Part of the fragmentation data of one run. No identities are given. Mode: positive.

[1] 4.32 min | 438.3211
102.0913 <83>, 187.1086 <83>, 189.0958 <133>, 195.1378 <106>, 202.1077 <73>, 298.2010 <521>, 299.2125 <82>, 338.2325 <1000>, 339.2369 <158>, 438.3207 <478>

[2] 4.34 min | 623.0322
331.9531 <127>, 393.9705 <237>, 413.9768 <170>, 415.9718 <134>, 455.9868 <194>, 475.9936 <235>, 477.9892 <376>, 540.0063 <1000>, 558.0174 <369>, 623.0316 <961>

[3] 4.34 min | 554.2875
154.1326 <209>, 180.1065 <51>, 197.1148 <144>, 198.1249 <1000>, 198.1903 <96>, 199.1219 <52>, 212.1033 <87>, 215.1577 <60>, 387.2650 <54>, 408.2359 <55>

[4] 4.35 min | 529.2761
102.0953 <45>, 123.1167 <29>, 202.1075 <42>, 283.0835 <25>, 359.2432 <26>, 403.2104 <434>, 404.2142 <66>, 527.2655 <26>, 527.3317 <41>, 529.2764 <1000>

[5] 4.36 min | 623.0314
393.9701 <204>, 413.9770 <123>, 415.9724 <113>, 455.9876 <193>, 475.9926 <191>, 477.9891 <378>, 540.0057 <986>, 541.0085 <112>, 558.0165 <283>, 623.0321 <1000>

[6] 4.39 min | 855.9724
237.1159 <216>, 300.1549 <472>, 353.2298 <248>, 360.1585 <159>, 387.2083 <190>, 399.2219 <1000>, 400.2244 <557>, 512.3061 <221>, 514.3154 <188>, 686.3168 <132>

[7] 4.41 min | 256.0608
158.0618 <403>, 170.0614 <90>, 186.0543 <205>, 200.0691 <96>, 212.0714 <1000>, 213.0757 <87>, 214.0416 <68>, 228.0655 <478>, 254.0434 <71>, 256.0587 <265>

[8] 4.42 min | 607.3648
201.1260 <508>, 349.1803 <134>, 393.2009 <176>, 407.1872 <192>, 451.2120 <1000>, 452.2052 <242>, 549.3268 <332>, 589.3591 <205>, 605.3046 <179>, 605.3596 <193>

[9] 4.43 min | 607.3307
200.0927 <178>, 201.1245 <332>, 337.1814 <166>, 407.1858 <1000>, 451.2089 <918>, 452.2296 <173>, 549.3425 <296>, 589.3542 <722>, 590.3706 <246>, 605.3428 <248>

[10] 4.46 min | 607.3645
157.0974 <48>, 201.1230 <117>, 250.0722 <51>, 283.1664 <46>, 284.1293 <51>, 407.1927 <129>, 549.3330 <49>, 589.3721 <109>, 605.3459 <53>, 607.3690 <1000>

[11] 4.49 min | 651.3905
95.0872 <39>, 109.1004 <49>, 166.0835 <42>, 205.0219 <41>, 207.1135 <48>, 213.1173 <39>, 594.3845 <52>, 622.0421 <54>, 633.3728 <79>, 651.3901 <1000>

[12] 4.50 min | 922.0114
334.2411 <66>, 381.2743 <103>, 434.1089 <63>, 437.2276 <77>, 600.0724 <68>, 622.0363 <70>, 685.3270 <67>, 715.8677 <69>, 750.3445 <68>, 922.0153 <1000>

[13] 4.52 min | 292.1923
99.0489 <151>, 102.0920 <127>, 123.1180 <361>, 145.0503 <208>, 163.0740 <106>, 202.1071 <1000>, 203.1129 <154>, 216.1219 <297>, 228.1345 <130>, 284.1836 <120>

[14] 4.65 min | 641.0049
163.1178 <96>, 271.1776 <95>, 294.2267 <148>, 320.1476 <91>, 518.0083 <136>, 602.0236 <1000>, 603.0274 <200>, 604.0286 <85>, 619.9910 <101>, 638.3352 <102>

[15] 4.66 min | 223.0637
141.0955 <307>, 166.9878 <1000>, 167.9943 <387>, 170.0335 <396>, 173.1315 <321>, 190.9687 <401>, 191.0394 <344>, 207.0292 <349>, 209.0168 <797>, 210.9964 <311>

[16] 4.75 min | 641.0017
218.0482 <156>, 230.1027 <112>, 452.1979 <111>, 516.2203 <111>, 538.0038 <183>, 602.0227 <1000>, 603.0291 <146>, 604.0397 <109>, 623.0201 <104>, 641.0091 <448>

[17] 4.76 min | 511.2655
103.0422 <97>, 120.0580 <76>, 147.0904 <69>, 251.1497 <62>, 350.1935 <66>, 387.2165 <187>, 403.2059 <190>, 404.2077 <114>, 509.2795 <62>, 511.2650 <1000>

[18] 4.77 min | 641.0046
235.1044 <86>, 268.0503 <91>, 331.2189 <97>, 338.1761 <90>, 502.1104 <91>, 536.2286 <103>, 540.0063 <82>, 582.0112 <134>, 602.0219 <1000>, 611.3157 <78>

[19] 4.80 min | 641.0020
216.1221 <169>, 218.0334 <128>, 240.1963 <167>, 284.0918 <198>, 325.2130 <143>, 330.0863 <138>, 383.0808 <131>, 518.0021 <147>, 602.0219 <1000>, 603.0187 <198>

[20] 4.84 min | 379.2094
123.1220 <96>, 190.9628 <96>, 202.1075 <200>, 234.0895 <93>, 247.0930 <1000>, 261.1209 <92>, 279.1206 <495>, 295.0955 <85>, 331.2142 <112>, 379.2087 <319>

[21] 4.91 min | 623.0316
331.9530 <119>, 393.9708 <213>, 413.9759 <146>, 415.9726 <128>, 455.9871 <201>, 475.9922 <224>, 477.9886 <382>, 540.0060 <1000>, 558.0164 <337>, 623.0321 <919>

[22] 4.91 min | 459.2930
189.0940 <53>, 217.1060 <40>, 275.1093 <1000>, 276.1118 <88>, 383.2704 <31>, 401.2839 <51>, 441.2813 <857>, 442.2850 <146>, 443.3030 <40>, 459.2934 <645>

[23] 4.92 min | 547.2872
111.0497 <94>, 188.0704 <105>, 193.0853 <159>, 202.1064 <121>, 261.1460 <254>, 275.0965 <105>, 291.1232 <114>, 459.2512 <154>, 494.0021 <186>, 547.2877 <1000>

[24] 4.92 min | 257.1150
102.0909 <70>, 115.0578 <74>, 145.0566 <124>, 158.0607 <278>, 200.0670 <243>, 210.0549 <100>, 212.0695 <157>, 213.0694 <78>, 228.0666 <1000>, 229.0700 <200>

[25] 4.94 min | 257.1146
102.0908 <75>, 158.0637 <79>, 172.0735 <70>, 186.0521 <75>, 200.0705 <131>, 202.1088 <66>, 212.0714 <196>, 228.0099 <71>, 228.0657 <1000>, 229.0734 <133>

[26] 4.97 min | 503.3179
261.1324 <47>, 319.1371 <1000>, 320.1415 <169>, 321.1493 <25>, 427.3062 <52>, 428.3063 <27>, 485.3092 <695>, 486.3109 <182>, 487.3099 <37>, 503.3168 <791>

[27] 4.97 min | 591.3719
349.1815 <21>, 407.1878 <202>, 408.1928 <22>, 515.3587 <15>, 533.3670 <41>, 534.3643 <11>, 573.3616 <400>, 574.3644 <143>, 575.3671 <22>, 591.3726 <1000>

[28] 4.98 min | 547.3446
224.0392 <90>, 305.1574 <60>, 359.1963 <31>, 363.1625 <424>, 489.3437 <30>, 529.3325 <595>, 530.3377 <151>, 531.3439 <77>, 545.3535 <31>, 547.3437 <1000>

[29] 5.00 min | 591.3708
173.1306 <17>, 407.1886 <209>, 408.1878 <28>, 515.3579 <16>, 533.3593 <18>, 573.3585 <361>, 574.3641 <115>, 575.3623 <29>, 589.3594 <29>, 591.3705 <1000>

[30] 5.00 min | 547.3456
305.1559 <43>, 363.1629 <453>, 364.1655 <77>, 471.3282 <23>, 489.3403 <47>, 529.3345 <628>, 530.3384 <162>, 531.3435 <33>, 545.2786 <18>, 547.3453 <1000>

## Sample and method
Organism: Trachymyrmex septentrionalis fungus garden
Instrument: maXis
Method: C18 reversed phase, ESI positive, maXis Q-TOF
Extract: dichloromethane:methanol 2:1
Material: fungus garden
Title: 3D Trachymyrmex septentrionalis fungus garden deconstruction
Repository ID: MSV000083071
